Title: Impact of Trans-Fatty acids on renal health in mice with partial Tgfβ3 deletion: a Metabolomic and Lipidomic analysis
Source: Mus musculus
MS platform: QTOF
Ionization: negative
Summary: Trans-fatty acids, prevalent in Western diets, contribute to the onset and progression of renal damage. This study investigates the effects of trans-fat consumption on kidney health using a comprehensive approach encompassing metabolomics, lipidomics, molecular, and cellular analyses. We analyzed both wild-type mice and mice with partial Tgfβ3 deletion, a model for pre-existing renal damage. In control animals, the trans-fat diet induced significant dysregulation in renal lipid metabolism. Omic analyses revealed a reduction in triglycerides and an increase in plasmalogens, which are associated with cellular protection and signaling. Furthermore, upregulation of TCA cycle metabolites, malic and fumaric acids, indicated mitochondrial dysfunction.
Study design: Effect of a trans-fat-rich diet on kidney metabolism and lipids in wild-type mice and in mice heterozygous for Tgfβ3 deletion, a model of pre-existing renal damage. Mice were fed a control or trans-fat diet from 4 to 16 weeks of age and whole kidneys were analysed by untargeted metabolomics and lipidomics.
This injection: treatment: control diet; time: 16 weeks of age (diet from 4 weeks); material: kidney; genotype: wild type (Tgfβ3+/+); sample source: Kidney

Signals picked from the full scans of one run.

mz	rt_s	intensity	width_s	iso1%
685.402	183	6.6e3	8	44
423.253	185	3.9e3	14	23
566.347	187	1.6e4	17	32
522.284	187	6.7e3	20	29
436.284	192	1.5e4	9	24
642.399	193	1.0e4	12	34
729.382	196	4.9e3	9	40
485.283	197	2.3e4	8	32
599.321	199	2.1e4	9	31
526.352	207	9.9e3	16	30
474.192	207	7.1e3	8	23
480.310	209	9.2e3	10	27
134.988	210	8.1e3	571	-
806.216	212	4.5e3	17	56
178.978	213	7.8e3	654	-
462.299	214	1.1e4	16	30
594.342	216	4.0e3	10	34
500.208	220	5.8e3	9	34
596.357	224	4.9e3	10	35
610.373	228	1.8e4	9	29
480.311	229	9.3e4	9	24
327.234	229	3.0e4	9	24
666.399	229	5.2e3	13	-
548.297	229	4.2e3	10	36
437.268	230	5.3e3	22	28
283.264	230	5.2e3	14	25
524.300	232	5.2e4	19	26
303.233	233	3.0e4	8	23
449.163	233	3.9e3	8	27
279.233	234	4.7e3	9	19
415.210	234	4.4e3	8	21
439.209	234	4.2e3	8	26
568.363	238	7.2e4	15	29
508.341	238	9.4e3	16	30
180.989	250	4.9e3	14	-
281.010	254	1.0e4	477	-
620.357	256	3.8e3	16	37
391.209	264	9.6e3	10	19
432.182	264	5.8e3	10	27
255.233	264	5.5e3	10	25
417.208	265	7.6e3	11	25
401.163	265	5.6e3	12	25
446.162	265	5.1e3	10	25
389.213	265	4.6e3	10	22
403.228	265	4.3e3	9	17
464.315	278	9.4e3	11	26
329.249	281	4.4e3	9	21
281.249	295	4.6e3	17	-
502.224	299	9.8e3	9	35
473.274	299	3.9e3	11	27
180.988	305	4.2e3	6	-
180.988	313	4.3e3	7	-
465.306	329	1.3e5	11	28
533.292	330	6.2e3	12	29
606.040	334	4.2e3	452	-
180.988	361	5.0e3	32	-
224.965	369	5.4e3	423	-
270.971	370	4.3e3	426	-
283.265	375	4.9e3	13	19
460.213	376	4.3e3	12	29
419.240	377	5.4e3	11	20
445.239	378	4.5e3	14	32
180.989	387	4.0e3	6	-
235.944	419	4.7e3	642	-
384.984	438	8.4e3	462	-
458.003	444	9.4e3	472	-
355.029	463	1.4e4	483	-
180.988	463	4.2e3	13	-
338.985	466	7.3e3	472	37
356.030	467	3.8e3	473	-
252.997	484	5.4e3	476	15
754.077	492	3.8e3	193	-
254.937	499	3.9e3	231	-
180.987	527	4.1e3	46	-
373.954	529	9.7e3	292	-
532.022	538	5.8e3	465	-
294.994	540	5.7e3	479	-
328.956	545	4.5e3	185	-
375.951	549	5.0e3	179	-
385.982	550	4.5e3	475	-
383.983	553	3.0e4	475	-
447.976	555	4.3e3	294	-
174.956	564	1.3e4	584	7
91.912	565	9.8e3	38	-
519.327	565	8.6e3	12	35
118.993	565	4.9e3	826	-
547.323	566	8.4e4	12	31
566.247	566	3.6e4	12	32
521.324	566	3.2e4	11	32
206.974	566	1.7e4	820	-
162.983	566	1.3e4	831	5
146.939	566	9.5e3	750	7
576.276	566	9.0e3	13	38
533.343	566	7.5e3	14	35
887.671	566	6.7e3	10	63
556.218	567	2.4e4	17	35
994.936	568	9.6e3	123	-
130.966	568	7.9e3	670	-
190.929	568	7.7e3	740	9
92.920	569	4.1e3	88	-
352.859	570	3.8e3	87	-
798.528	591	5.2e3	18	45
776.499	596	2.7e4	16	43
252.997	604	4.0e3	244	-
904.600	610	6.9e3	14	57
116.929	616	6.7e3	1005	-
329.030	632	5.0e3	171	-
281.010	633	9.2e3	239	-
794.509	640	3.8e3	15	50
355.029	644	1.2e4	223	-
922.610	653	6.5e3	13	53
798.528	653	4.5e3	31	53
385.981	666	5.0e3	246	-
865.503	672	4.6e3	19	-
778.514	673	3.5e4	14	44
782.532	678	4.6e3	22	44
817.502	679	5.3e3	24	51
745.551	681	7.6e4	26	43
813.537	682	5.9e3	29	52
906.615	684	8.3e3	15	59
769.502	684	4.7e3	22	50
294.994	694	5.7e3	247	-
458.003	695	9.7e3	244	-
447.975	700	4.6e3	235	-
733.550	703	6.7e3	28	49
373.954	705	1.1e4	232	-
375.951	709	5.2e3	163	-
299.936	710	4.3e3	236	-
254.937	723	4.3e3	237	-
744.563	728	6.1e3	13	-
328.956	729	4.4e3	162	-
580.495	733	1.9e4	15	41
383.983	744	3.1e4	246	-
309.964	746	9.9e3	256	-
819.514	746	3.9e3	31	-
606.040	748	4.4e3	252	-
747.569	749	5.9e5	23	45
815.554	749	3.6e4	23	43
264.966	749	5.0e3	259	-
737.535	749	4.3e3	21	47
877.523	749	3.8e3	22	-
687.545	750	1.6e4	22	42
893.494	750	9.0e3	23	39
878.513	750	5.0e3	27	52
828.095	750	4.6e3	254	-
892.488	751	9.4e3	23	-
883.536	752	8.8e3	37	-
760.492	754	8.5e3	26	49
780.517	756	4.0e3	18	54
220.976	760	4.6e3	259	-
712.492	760	4.0e3	24	45
736.492	762	1.7e4	23	46
338.984	764	7.8e3	249	-
881.518	766	3.5e4	15	48
833.518	769	1.6e4	18	50
857.519	775	6.0e4	15	49
750.530	775	8.8e3	37	-
848.545	778	8.0e3	40	-
751.533	779	4.1e3	32	-
849.548	781	4.6e3	38	-
532.021	786	6.6e3	246	-
459.004	790	3.8e3	245	-
824.544	791	1.0e4	30	48
384.984	791	8.7e3	246	-
786.508	792	2.4e4	18	50
800.544	796	1.3e4	41	43
738.508	798	9.5e3	20	51
750.582	799	7.5e3	19	28
125.873	800	8.0e3	244	-
808.549	801	1.5e4	28	-
874.560	802	2.1e4	24	57
764.516	802	5.0e3	19	-
809.532	803	1.4e4	19	52
773.581	803	7.1e3	25	-
127.870	803	5.1e3	245	-
599.501	806	4.2e3	12	36
582.511	807	7.5e4	11	34
681.427	807	1.6e4	11	40
536.505	807	4.2e3	11	35
745.502	808	1.5e4	23	42
671.398	808	7.0e3	12	38
859.534	812	1.2e4	15	48
776.545	817	5.8e4	20	40
883.534	817	2.1e4	22	50
99.926	817	8.7e3	1102	-
844.532	818	4.6e3	16	49
903.113	821	5.1e3	105	-
830.495	822	1.3e4	13	48
762.510	823	2.3e5	12	42
908.436	823	4.8e3	12	43
765.533	823	4.7e3	16	-
907.430	823	4.1e3	13	-
996.490	824	4.5e3	16	67
840.531	824	3.9e3	19	56
850.564	825	6.0e5	20	54
918.548	825	3.0e4	16	48
986.534	825	6.6e3	16	54
1027.508	825	5.4e3	16	57
714.508	828	4.2e4	16	41
782.498	828	3.0e4	33	44
149.007	830	9.0e3	423	-
1044.932	831	7.9e3	263	-
165.041	831	5.3e3	151	-
867.541	831	4.1e3	24	62
883.430	832	5.6e3	19	-
784.508	832	3.9e3	89	-
874.483	833	5.6e3	20	-
738.510	834	4.0e5	16	42
806.496	834	2.6e4	21	48
871.549	835	8.4e3	33	38
802.563	836	3.4e5	32	43
834.565	836	1.7e4	41	-
884.435	836	7.0e3	18	-
870.547	838	1.5e4	35	-
826.563	840	4.0e5	28	47
835.563	841	1.0e4	41	35
805.569	841	6.7e3	33	-
962.534	841	3.8e3	31	58
894.547	842	1.8e4	30	-
721.502	843	1.7e4	23	43
843.539	843	1.2e4	18	57
895.550	846	9.2e3	29	-
192.993	846	8.8e3	435	-
904.112	846	4.2e3	107	-
770.513	848	4.5e4	16	53
822.565	848	5.9e3	24	53
902.113	850	6.3e3	141	-
810.559	853	3.9e3	25	-
856.511	856	1.1e4	12	-
788.525	857	1.9e5	12	44
934.452	857	3.9e3	14	52
775.597	859	2.2e4	13	48
857.514	859	5.8e3	15	39
860.580	860	1.0e4	22	52
690.507	860	6.8e3	15	41
876.575	862	2.4e4	27	52
740.524	863	6.5e4	19	41
180.987	865	4.3e3	36	-
781.569	866	9.5e3	29	-
914.534	866	5.7e3	30	49
834.518	866	4.2e3	23	-
778.563	868	5.5e5	27	43
924.493	868	5.1e3	34	51
718.538	869	8.4e3	43	46
846.548	870	2.4e4	30	45
910.451	870	9.2e3	22	40
764.526	871	4.8e5	22	43
909.446	871	6.9e3	22	-
900.498	871	6.5e3	22	48
955.514	871	4.2e3	36	59
832.511	872	2.9e4	23	46
808.513	872	2.1e4	30	53
896.562	876	4.8e3	33	-
852.576	877	8.4e4	41	-
830.581	877	1.0e4	30	25
909.550	878	6.0e4	15	51
869.554	878	4.8e3	27	-
810.525	878	3.8e3	23	-
828.576	880	8.1e4	32	45
747.519	882	1.4e5	21	32
920.561	882	5.0e3	48	-
746.514	883	1.5e5	13	-
861.551	883	3.1e4	15	47
814.501	883	8.9e3	13	82
853.579	885	3.9e4	38	-
752.523	886	1.1e4	15	50
985.474	887	4.2e3	16	56
885.553	888	4.5e5	16	49
953.536	888	1.3e4	19	54
762.564	888	5.8e3	38	50
790.508	892	1.1e4	14	-
698.513	892	1.1e4	23	45
840.580	893	4.6e3	33	48
722.515	894	1.8e5	16	41
791.511	895	5.3e3	17	-
868.441	895	4.4e3	15	44
810.562	896	1.3e4	26	49
716.524	897	2.3e4	20	41
760.513	897	6.2e3	34	-
836.584	901	4.4e5	29	48
904.568	901	2.1e4	30	50
807.585	901	5.0e3	32	-
776.558	903	5.7e3	34	-
972.554	904	4.7e3	33	-
982.516	904	4.3e3	36	60
804.578	905	2.4e5	29	44
872.563	906	1.2e4	31	49
801.612	907	5.5e3	25	65
918.458	913	4.1e3	22	45
840.516	914	1.0e4	20	64
772.530	915	1.7e5	18	55
812.578	915	2.6e4	28	49
908.505	915	3.9e3	22	-
788.580	917	1.5e4	33	47
775.540	919	5.5e3	22	-
860.579	921	9.5e3	22	60
748.529	923	6.4e4	20	45
816.516	923	4.7e3	20	56
786.529	925	2.6e4	16	48
725.531	925	4.9e3	19	-
832.510	926	1.3e4	16	53
955.453	927	4.4e3	22	-
900.506	927	4.1e3	33	56
810.531	928	2.4e5	16	44
790.541	928	1.4e5	11	45
887.565	928	5.4e4	15	49
858.526	928	9.8e3	11	52
936.467	928	4.2e3	12	48
910.458	928	4.0e3	29	-
862.596	930	4.0e4	24	54
742.540	932	7.1e4	14	43
91.022	934	5.9e3	251	11
239.060	935	9.9e3	274	-
834.528	937	7.2e4	22	45
902.513	937	1.3e4	23	51
224.029	937	7.2e3	254	-
979.450	937	4.0e3	26	-
766.542	938	9.6e5	19	47
912.467	938	2.3e4	18	44
911.461	938	1.7e4	19	-
897.489	938	4.9e3	20	48
225.026	938	4.7e3	212	-
896.496	939	5.0e3	21	-
223.028	942	3.7e4	354	-
980.454	942	6.2e3	24	-
911.563	945	4.0e3	23	-
860.589	949	9.3e3	19	58
830.593	950	1.1e5	36	46
764.581	950	2.2e4	42	47
923.581	950	5.3e3	37	-
899.579	950	4.4e3	37	43
854.593	952	1.6e5	31	49
808.604	953	6.6e3	66	-
922.578	955	9.6e3	35	-
898.578	955	7.4e3	41	-
700.529	959	3.5e4	18	43
976.131	959	5.6e3	120	-
206.973	960	1.3e4	128	-
162.983	961	9.5e3	130	-
886.606	963	8.2e3	18	66
977.132	964	4.9e3	114	86
862.658	966	6.3e3	11	49
839.598	967	1.1e4	65	-
816.655	967	6.4e3	12	58
134.988	971	4.9e3	129	-
1005.052	973	6.6e3	11	97
753.474	975	5.9e3	16	46
803.628	976	2.7e4	22	51
772.398	976	6.1e3	19	43
782.426	976	4.7e3	15	45
774.546	985	1.5e5	14	46
878.603	985	8.8e4	16	48
792.557	985	2.1e4	16	49
946.587	985	4.1e3	19	58
842.531	986	1.0e4	15	53
791.600	987	1.8e4	44	-
806.591	989	2.5e4	36	46
790.597	990	3.9e4	43	-
780.556	990	7.6e3	16	45
818.531	995	1.3e4	17	46
750.546	996	1.7e5	15	45
726.544	996	1.3e4	23	49
857.609	996	8.9e3	41	-
744.555	997	1.7e4	17	46
896.472	997	4.7e3	17	44
886.522	997	4.2e3	17	-
789.548	1004	1.4e4	40	-
753.558	1006	4.3e3	30	-
874.602	1006	4.0e3	15	51
788.545	1008	3.1e4	40	-
798.414	1008	7.8e3	19	47
788.385	1008	4.6e3	19	50
808.442	1009	4.8e3	18	-
779.489	1010	6.4e3	18	45
1032.719	1010	4.1e3	12	65
794.570	1012	1.1e4	17	55
777.560	1012	5.6e3	47	-
638.573	1016	4.7e3	12	55
864.612	1017	1.4e4	37	-
865.615	1020	7.0e3	36	-
829.645	1021	5.4e4	25	52
832.608	1021	4.8e4	35	47
897.630	1021	4.9e3	28	57
900.594	1026	4.1e3	39	52
849.669	1027	5.7e3	26	-
904.617	1029	5.9e3	25	52
1016.725	1034	9.8e3	12	60
828.656	1034	5.2e3	13	-
764.385	1035	4.6e3	17	50
774.414	1036	6.5e3	16	48
755.489	1036	4.9e3	15	48
817.642	1038	4.4e3	34	52
892.619	1039	3.4e4	16	49
923.646	1039	3.9e3	42	-
855.660	1040	4.0e4	40	50
373.954	1048	5.9e3	55	-
355.029	1050	3.9e3	61	-
281.008	1052	3.8e3	113	-
763.505	1053	7.0e3	12	55
875.685	1053	4.4e3	27	64
